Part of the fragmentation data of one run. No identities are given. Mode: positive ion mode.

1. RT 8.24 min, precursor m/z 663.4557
175.135/100|157.125/99|99.086/78|661.456/65|115.078/59|87.049/57|389.254/54|634.418/44|103.045/43|375.202/42|117.095/42|433.246/37|634.925/36

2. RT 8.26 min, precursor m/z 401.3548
109.069/100|97.069/60|383.332/20|123.084/16|299.239/13|95.090/10|135.120/9|109.105/9|149.136/9|121.105/9|147.120/7|81.075/7|161.136/7|175.152/7

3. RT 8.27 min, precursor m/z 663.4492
175.136/100|103.043/71|660.095/68|661.427/68|117.094/63|157.126/58|634.429/57|423.314/54|660.775/51|463.287/49|519.275/49|87.049/48|447.294/47|118.096/43

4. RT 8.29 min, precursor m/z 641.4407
117.095/100|612.436/89|612.919/53|542.271/47|87.048/40|233.176/36|505.309/34

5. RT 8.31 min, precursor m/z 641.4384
612.417/100|612.919/65|613.414/45|175.136/38|542.254/37|313.197/37|117.093/32|233.178/29|133.091/26|389.219/26|447.271/25|563.342/24

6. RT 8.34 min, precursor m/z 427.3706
165.094/100|205.124/17|191.110/11|149.101/10|177.094/9|166.097/9|203.109/8|163.116/8|175.116/6|217.124/5|137.100/4|189.092/4|203.146/4|219.141/4

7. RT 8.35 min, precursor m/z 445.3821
165.095/100|191.110/26|177.093/25|205.123/25|149.100/20|166.098/19|203.109/15|427.358/13|231.142/11|137.098/9|83.090/9|163.116/8|189.093/8|233.157/8

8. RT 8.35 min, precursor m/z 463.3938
165.094/100|427.360/27|205.125/19|166.098/16|203.110/14|191.109/12|177.093/12|149.099/11|231.140/11|219.140/10|163.115/8|428.358/7|175.116/7|399.329/6

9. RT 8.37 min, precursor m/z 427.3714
165.094/100|191.110/15|149.099/14|205.126/12|177.096/11|166.097/9|203.111/8|109.105/8|219.141/7|189.094/6|137.099/6|69.077/6|163.115/5|231.141/5

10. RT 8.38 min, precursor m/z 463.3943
165.095/100|205.125/26|427.355/22|231.141/15|163.115/14|177.094/12|166.097/11|191.111/11|149.100/11|428.366/10|219.140/10|203.107/9|189.093/6|137.101/5

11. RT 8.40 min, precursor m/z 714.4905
175.136/100|117.096/95|419.230/73|186.128/72|99.085/64|685.467/61|87.047/58|233.180/57|447.295/44|477.278/41|685.972/40|505.331/38|131.076/33|306.281/33

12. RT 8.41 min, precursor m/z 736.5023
117.095/100|233.175/69|409.271/67|447.296/56|175.135/54|496.337/54|377.218/48|438.290/46|389.255/45|186.129/44|115.080/42|380.249/38|157.108/36|554.376/29

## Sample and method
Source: Mus musculus
Instrument: impact
Preparation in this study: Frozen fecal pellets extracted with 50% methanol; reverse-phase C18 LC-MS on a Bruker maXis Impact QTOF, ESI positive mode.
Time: day 3 post-infection
Material: feces
Latitude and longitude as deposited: 32.84 N, 117.26 W
Method: LC-MS C18 positive ESI, maXis Impact
Extract: 50% methanol
Treatment: Trypanosoma cruzi infection (CL+Luc)
Health: Chagas disease (infected)
Infection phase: post
